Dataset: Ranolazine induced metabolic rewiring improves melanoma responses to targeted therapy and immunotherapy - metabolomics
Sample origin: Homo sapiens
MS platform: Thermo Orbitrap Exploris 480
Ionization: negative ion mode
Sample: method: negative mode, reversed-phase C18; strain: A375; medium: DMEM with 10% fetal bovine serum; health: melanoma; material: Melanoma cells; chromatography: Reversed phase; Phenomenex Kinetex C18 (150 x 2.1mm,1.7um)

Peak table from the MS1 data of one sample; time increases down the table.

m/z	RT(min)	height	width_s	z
786.672	2.87	2.7e5	3	-
660.568	2.87	2.7e5	2	-
804.665	2.87	2.5e5	2	-
583.495	2.87	2.2e5	4	-
297.243	2.87	2.0e5	3	-
97.322	2.87	1.6e5	4	-
891.596	2.87	1.4e5	4	-
196.028	2.87	1.4e5	14	-
95.840	2.88	4.1e5	5	-
194.049	2.88	3.4e5	8	-
433.333	2.88	2.7e5	1	-
91.312	2.88	1.7e5	2	-
599.526	2.88	1.3e5	2	-
95.951	2.88	1.1e5	4	-
288.073	2.88	1.7e5	5	-
758.498	2.88	1.0e5	6	-
91.811	2.88	9.3e4	1	-
884.538	2.88	1.4e5	2	-
269.212	2.88	7.9e4	4	-
92.838	2.89	5.4e5	5	-
809.519	2.89	4.2e5	5	-
92.949	2.89	2.2e5	5	-
80.917	2.89	1.3e5	14	-
187.098	2.89	1.2e5	4	-
257.103	2.89	8.5e4	2	-
273.098	2.89	6.0e4	2	-
99.926	2.89	1.6e5	22	-
168.034	2.89	1.6e5	7	-
135.971	2.89	1.1e5	13	-
688.582	2.89	9.0e4	2	-
73.030	2.91	9.2e4	14	-
200.986	2.91	8.1e4	3	-
173.082	2.91	7.9e4	8	-
216.854	2.91	6.8e5	7	-
265.148	2.91	6.2e5	11	1
449.295	2.91	1.9e5	2	1
917.537	2.91	9.5e4	3	-
808.512	2.91	9.0e4	8	-
309.174	2.91	8.4e4	4	-
257.139	2.91	7.6e4	6	-
97.327	2.91	6.8e4	2	-
199.170	2.91	5.1e4	5	-
180.034	2.92	3.9e5	1	-
327.254	2.92	2.3e5	2	-
935.460	2.92	2.3e5	3	1
417.156	2.92	1.4e5	6	-
619.435	2.92	1.1e5	5	-
128.035	2.92	1.0e5	3	-
461.203	2.92	1.0e5	2	-
279.127	2.92	1.0e5	3	-
160.937	2.92	9.1e4	3	-
201.958	2.92	8.5e4	4	-
740.523	2.92	8.4e4	4	-
133.992	2.92	8.1e4	5	-
201.077	2.92	8.1e4	4	-
700.501	2.92	7.7e4	4	-
229.108	2.92	7.2e4	4	-
259.119	2.92	5.2e4	4	-
122.976	2.92	1.3e5	9	-
287.994	2.92	6.5e4	2	-
512.290	2.92	6.4e4	2	-
454.274	2.92	1.6e5	2	-
403.289	2.92	1.3e5	13	-
114.020	2.92	1.3e5	6	-
343.267	2.92	1.1e5	12	-
771.518	2.92	1.0e5	3	-
214.859	2.92	9.4e4	5	-
901.574	2.92	7.8e4	2	-
116.035	2.92	7.2e4	7	-
131.990	2.92	5.9e4	9	-
267.233	2.93	4.1e5	2	1
673.482	2.93	3.8e5	6	1
397.254	2.93	3.3e5	14	-
470.261	2.93	3.1e5	5	-
457.226	2.93	2.8e5	2	1
365.343	2.93	2.6e5	8	1
165.019	2.93	2.4e5	3	-
94.981	2.93	2.2e5	24	-
129.056	2.93	2.1e5	7	-
98.395	2.93	1.9e5	2	-
135.945	2.93	1.7e5	4	-
171.103	2.93	1.6e5	2	-
839.545	2.93	1.6e5	1	-
590.339	2.93	1.6e5	10	-
182.989	2.93	1.5e5	2	-
671.466	2.93	1.4e5	3	-
215.092	2.93	1.4e5	2	-
297.244	2.93	1.4e5	2	-
597.510	2.93	1.3e5	2	-
157.087	2.93	1.1e5	5	-
152.002	2.93	1.1e5	12	-
761.536	2.93	1.1e5	2	-
91.312	2.93	1.0e5	2	-
833.519	2.93	1.0e5	3	-
160.911	2.93	1.0e5	2	-
97.328	2.93	8.9e4	5	-
428.204	2.93	8.7e4	3	-
215.051	2.93	8.0e4	4	-
103.040	2.93	7.8e4	4	-
598.371	2.93	7.1e4	4	-
213.186	2.93	6.6e4	2	-
199.098	2.93	5.9e4	2	-
98.025	2.93	5.8e4	22	-
366.221	2.93	5.6e4	3	-
848.538	2.93	5.4e4	2	-
441.263	2.93	3.7e5	14	1
155.002	2.93	3.2e5	24	-
199.007	2.93	2.2e5	4	-
293.179	2.93	1.3e5	3	-
341.197	2.93	1.3e5	6	-
381.338	2.93	1.3e5	3	-
248.080	2.93	1.2e5	4	-
137.987	2.93	1.1e5	4	-
914.578	2.93	1.1e5	3	-
231.087	2.93	1.0e5	5	-
446.242	2.93	8.6e4	5	-
187.061	2.93	8.6e4	4	-
525.201	2.93	8.2e4	6	-
513.355	2.93	8.1e4	4	-
468.136	2.93	7.7e4	6	-
213.077	2.93	6.6e4	2	-
597.528	2.93	6.3e4	1	-
732.483	2.93	6.0e4	8	-
271.228	2.93	5.9e4	11	-
102.957	2.94	8.1e4	11	-
393.111	2.94	6.7e4	9	-
189.059	2.94	6.5e4	4	-
536.407	2.95	6.5e4	2	-
127.040	2.95	6.2e4	6	-
185.118	2.95	5.5e4	9	-
127.001	2.95	4.9e5	24	-
149.995	2.95	8.9e4	8	-
179.056	2.96	8.5e4	2	-
762.519	2.96	6.5e4	4	-
201.113	2.96	6.2e4	3	-
567.354	2.96	5.1e4	3	-
401.291	2.96	5.3e5	3	1
71.014	2.96	1.1e5	5	-
418.344	2.96	1.0e5	5	-
259.013	2.96	7.8e4	6	-
159.030	2.96	6.1e4	2	-
455.211	2.97	8.6e4	3	-
759.507	2.97	6.4e4	7	-
405.286	2.97	6.2e4	1	-
185.082	2.97	5.0e4	3	-
241.996	2.97	6.0e4	5	-
378.294	2.97	9.1e4	2	-
392.317	2.97	7.3e4	3	-
411.234	2.97	5.2e4	4	-
273.098	2.97	5.1e4	8	-
227.401	2.98	4.1e5	5	-
305.248	2.98	8.0e4	2	-
471.263	2.98	7.9e4	6	-
257.103	2.98	5.6e4	3	-
579.357	2.98	2.0e5	3	-
138.971	2.98	1.7e5	25	-
535.403	2.98	1.2e5	6	-
98.395	2.98	9.9e4	5	-
240.077	2.98	9.0e4	6	-
529.120	2.98	7.2e4	3	-
847.534	2.98	6.4e4	2	-
185.155	2.98	5.5e4	4	-
445.239	2.99	3.4e5	6	-
311.296	2.99	2.9e5	3	-
427.201	2.99	2.1e5	1	-
331.264	2.99	1.7e5	1	-
68.996	2.99	1.6e5	23	-
431.200	2.99	1.6e5	1	-
172.958	2.99	1.2e5	4	-
478.294	2.99	1.1e5	7	-
784.513	2.99	7.4e4	4	-
221.082	2.99	7.3e4	2	-
207.106	2.99	6.8e4	4	-
521.387	2.99	6.6e4	5	-
461.203	2.99	6.6e4	6	-
403.140	2.99	6.5e4	7	-
273.134	2.99	5.7e4	16	-
961.476	2.99	5.7e4	2	-
240.081	2.99	5.7e4	3	-
143.035	2.99	5.5e4	6	-
761.535	2.99	5.1e4	4	-
198.932	2.99	5.0e4	4	-
389.275	2.99	3.0e5	5	1
443.260	2.99	1.6e5	4	-
641.573	2.99	1.4e5	4	-
97.323	2.99	1.3e5	2	-
375.259	2.99	1.1e5	3	-
378.283	2.99	7.3e4	1	-
389.237	2.99	6.4e4	4	-
291.200	2.99	6.1e4	3	-
93.001	3.00	8.6e4	5	-
393.286	3.00	5.5e4	2	-
243.087	3.00	5.3e4	4	-
287.114	3.00	5.2e4	7	-
186.114	3.00	5.1e4	6	-
389.278	3.01	1.6e5	3	1
450.297	3.01	5.6e4	4	-
223.028	3.01	5.2e4	5	-
377.299	3.01	1.9e5	13	-
392.317	3.01	6.5e4	5	-
